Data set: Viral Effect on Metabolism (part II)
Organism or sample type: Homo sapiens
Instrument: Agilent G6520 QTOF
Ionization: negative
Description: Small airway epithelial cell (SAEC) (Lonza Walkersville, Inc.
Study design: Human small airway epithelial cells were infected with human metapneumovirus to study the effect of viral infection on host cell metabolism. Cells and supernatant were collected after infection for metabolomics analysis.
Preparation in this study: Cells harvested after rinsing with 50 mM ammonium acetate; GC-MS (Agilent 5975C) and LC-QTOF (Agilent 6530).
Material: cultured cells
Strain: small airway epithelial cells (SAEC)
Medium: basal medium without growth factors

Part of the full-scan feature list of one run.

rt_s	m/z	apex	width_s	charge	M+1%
116	586.872	1.2e3	16	-	-
116	436.281	1.1e3	8	-	-
116	448.881	1.1e3	5	-	-
117	242.176	3.8e3	18	-	-
117	706.632	2.6e3	19	1	55
117	814.556	2.5e3	18	1	53
117	695.312	2.3e3	10	1	50
117	166.048	2.3e3	22	-	-
117	149.010	2.2e3	12	-	-
117	648.626	2.0e3	31	1	49
117	529.460	1.9e3	15	1	53
117	599.533	1.9e3	15	-	-
117	91.023	1.7e3	11	-	-
117	644.597	1.6e3	24	1	60
117	537.339	1.6e3	11	-	-
117	374.292	1.5e3	6	-	-
117	510.486	1.4e3	20	-	-
117	319.907	1.3e3	16	-	-
117	625.503	1.2e3	15	-	-
117	653.528	1.1e3	16	-	-
117	781.557	1.1e3	7	-	-
117	299.114	1.1e3	5	-	-
118	802.584	3.3e3	18	1	45
118	308.295	2.3e3	16	-	-
118	580.893	1.7e3	18	-	-
118	767.523	1.6e3	7	1	63
118	774.553	1.3e3	16	-	-
119	375.308	2.5e3	18	-	-
119	647.615	1.9e3	19	-	-
119	807.585	1.9e3	24	-	-
119	322.899	1.8e3	17	-	-
119	672.466	1.4e3	25	-	-
119	461.043	1.3e3	11	-	-
119	241.060	1.3e3	7	-	-
119	568.492	1.1e3	16	-	-
119	475.326	1.1e3	7	-	-
120	842.586	3.0e3	20	-	-
120	491.882	3.0e3	15	-	-
120	387.311	2.1e3	11	-	-
120	493.877	1.9e3	15	-	-
120	699.521	1.8e3	12	1	61
120	415.328	1.8e3	9	-	-
120	594.509	1.8e3	18	-	-
120	297.046	1.6e3	14	-	-
120	828.591	1.3e3	11	1	55
120	651.520	1.2e3	8	-	-
120	763.165	1.1e3	16	-	-
120	400.314	1.1e3	8	-	-
121	520.875	2.5e3	19	-	-
121	396.348	2.2e3	16	-	-
121	832.593	1.9e3	18	-	-
121	313.274	1.9e3	18	-	-
121	834.590	1.8e3	13	-	-
121	708.644	1.5e3	19	-	-
121	403.338	1.5e3	15	-	-
121	535.493	1.4e3	19	-	-
121	439.081	1.2e3	8	-	-
121	748.541	1.2e3	15	-	-
121	417.335	1.2e3	10	-	-
121	383.062	1.1e3	12	-	-
122	522.872	2.6e3	17	-	-
122	299.117	1.5e3	18	-	-
122	730.535	1.4e3	18	-	-
122	757.156	1.3e3	16	-	-
122	704.603	1.2e3	12	-	-
123	399.311	3.1e3	19	-	-
123	267.267	1.8e3	14	-	-
123	240.241	1.6e3	15	-	-
123	728.191	1.6e3	17	-	-
123	368.109	1.5e3	27	-	-
123	503.162	1.5e3	16	-	-
123	431.068	1.4e3	16	-	-
123	518.879	1.4e3	16	-	-
123	744.171	1.3e3	15	-	-
123	339.293	1.3e3	10	-	-
123	374.298	1.3e3	8	-	-
124	1069.304	2.9e3	15	-	-
124	543.153	2.8e3	19	-	-
124	508.881	2.5e3	18	-	-
125	265.253	3.6e3	18	-	-
125	508.884	3.0e3	16	-	-
125	206.163	2.3e3	15	-	-
125	148.041	2.0e3	19	-	-
125	489.894	1.8e3	7	-	-
125	386.817	1.3e3	31	-	-
126	123.012	3.3e3	23	-	-
126	284.925	3.1e3	17	-	-
126	366.109	3.1e3	22	-	-
126	233.189	2.3e3	13	-	-
126	221.164	2.2e3	7	-	-
126	247.169	1.9e3	16	-	-
126	344.168	1.7e3	20	-	-
126	1085.279	1.6e3	14	1	53
126	387.307	1.6e3	9	-	-
126	271.090	1.4e3	7	-	-
126	1063.298	1.3e3	12	-	-
127	401.056	3.3e3	10	-	-
127	223.072	1.6e3	8	-	-
127	1070.310	1.3e3	14	-	-
127	415.040	1.3e3	20	-	-
